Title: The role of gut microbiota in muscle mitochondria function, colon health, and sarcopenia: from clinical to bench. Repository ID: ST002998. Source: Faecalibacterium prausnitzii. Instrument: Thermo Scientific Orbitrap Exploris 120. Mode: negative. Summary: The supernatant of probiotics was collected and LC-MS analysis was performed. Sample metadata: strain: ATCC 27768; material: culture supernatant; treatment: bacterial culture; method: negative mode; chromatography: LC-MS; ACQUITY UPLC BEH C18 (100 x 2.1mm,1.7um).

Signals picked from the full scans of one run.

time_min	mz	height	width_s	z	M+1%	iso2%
3.52	297.1	5.0e5	3	-	-	-
3.52	636.4	4.9e5	3	1	33	-
3.52	430.2	4.4e5	3	-	-	-
3.52	326.1	4.2e5	3	-	-	-
3.52	519.3	3.9e5	7	-	-	-
3.52	730.3	3.1e5	4	-	-	-
3.52	710.3	3.0e5	3	-	-	-
3.52	336.1	2.9e5	4	-	-	-
3.52	543.3	2.9e5	4	-	-	-
3.52	146.0	2.5e5	15	-	-	-
3.52	452.2	2.5e5	3	-	-	-
3.52	185.1	2.4e5	8	-	-	-
3.52	715.3	2.4e5	5	-	-	-
3.52	135.0	1.8e5	8	-	-	-
3.52	362.1	1.4e5	4	-	-	-
3.54	369.2	2.9e6	3	-	-	-
3.54	281.1	2.8e6	5	-	-	-
3.54	523.2	2.0e6	3	1	31	-
3.54	688.3	2.0e6	4	1	44	11
3.54	351.1	1.5e6	5	1	27	-
3.54	452.7	1.3e6	3	-	-	-
3.54	605.3	9.5e5	3	1	42	-
3.54	332.7	8.9e5	3	-	-	-
3.54	453.2	6.6e5	3	-	-	-
3.54	538.8	5.1e5	9	-	-	-
3.54	338.1	5.1e5	5	-	-	-
3.54	339.0	4.7e5	3	-	-	-
3.54	657.3	4.1e5	5	-	-	-
3.54	513.8	3.9e5	3	-	-	-
3.54	539.3	3.4e5	4	-	-	-
3.54	770.4	3.1e5	4	1	72	-
3.54	542.8	3.1e5	3	-	-	-
3.54	490.2	2.5e5	4	-	-	-
3.54	98.0	2.0e5	19	-	-	-
3.54	323.1	1.8e5	5	-	-	-
3.54	182.0	1.7e5	9	-	-	-
3.54	91.0	1.6e5	16	-	-	-
3.55	272.2	2.6e6	4	-	-	-
3.55	1006.6	2.5e6	3	1	56	22
3.55	273.1	1.2e6	5	-	-	-
3.55	1028.5	9.2e5	4	1	49	-
3.55	227.1	6.7e5	3	-	-	-
3.55	180.1	5.4e5	7	-	-	-
3.55	415.2	4.4e5	7	1	30	-
3.55	284.1	3.4e5	3	-	-	-
3.55	283.3	3.3e5	7	-	-	-
3.55	630.3	2.9e5	4	1	65	-
3.55	600.3	2.4e5	6	-	-	-
3.55	90.0	1.4e5	5	-	-	-
3.56	525.2	2.4e6	3	1	26	14
3.56	343.1	1.0e6	4	1	37	-
3.56	128.0	8.0e5	8	-	-	-
3.56	314.1	6.6e5	7	-	-	-
3.56	184.1	5.6e5	4	-	-	-
3.56	655.3	4.8e5	3	1	52	-
3.56	359.2	3.3e5	3	-	-	-
3.56	358.2	3.1e5	10	-	-	-
3.56	275.1	3.0e5	3	-	-	-
3.56	144.1	1.7e5	7	-	-	-
3.56	321.1	1.4e5	6	-	-	-
3.57	823.9	2.7e6	3	1	55	-
3.57	428.2	1.0e6	4	-	-	-
3.57	215.1	8.2e5	3	-	-	-
3.57	199.0	7.9e5	3	-	-	-
3.57	1042.1	6.3e5	5	-	-	-
3.57	279.1	4.9e5	3	-	-	-
3.57	660.3	4.4e5	5	1	38	-
3.57	455.2	3.9e5	3	-	-	-
3.57	327.1	3.4e5	3	-	-	-
3.57	533.2	2.4e5	7	-	-	-
3.57	467.2	2.3e5	6	-	-	-
3.57	819.4	2.0e5	3	-	-	-
3.57	653.3	1.8e5	4	-	-	-
3.57	555.4	1.6e5	4	-	-	-
3.57	493.2	1.3e5	9	-	-	-
3.58	190.1	2.2e6	11	-	-	-
3.58	156.0	2.2e6	3	-	-	-
3.58	824.4	2.1e6	3	-	-	-
3.58	251.1	1.3e6	3	-	-	-
3.58	549.3	1.3e6	3	1	32	-
3.58	511.2	1.1e6	4	-	-	-
3.58	285.1	1.0e6	3	-	-	-
3.58	129.1	9.0e5	3	-	-	-
3.58	289.1	7.8e5	3	-	-	-
3.58	1041.6	7.1e5	5	1	56	-
3.58	458.2	7.0e5	3	-	-	-
3.58	840.4	6.8e5	3	-	-	-
3.58	654.4	6.3e5	3	-	-	-
3.58	333.1	5.3e5	7	-	-	-
3.58	255.2	5.2e5	9	-	-	-
3.58	529.2	4.9e5	3	-	-	-
3.58	328.2	4.4e5	8	-	-	-
3.58	296.1	3.7e5	4	-	-	-
3.58	390.2	2.9e5	5	-	-	-
3.58	601.3	2.6e5	5	-	-	-
3.58	136.1	1.8e5	5	-	-	-
3.58	320.6	1.7e5	3	-	-	-
3.58	1127.1	1.6e5	4	-	-	-
3.58	249.1	1.6e5	6	-	-	-
3.59	172.1	2.8e6	4	-	-	-
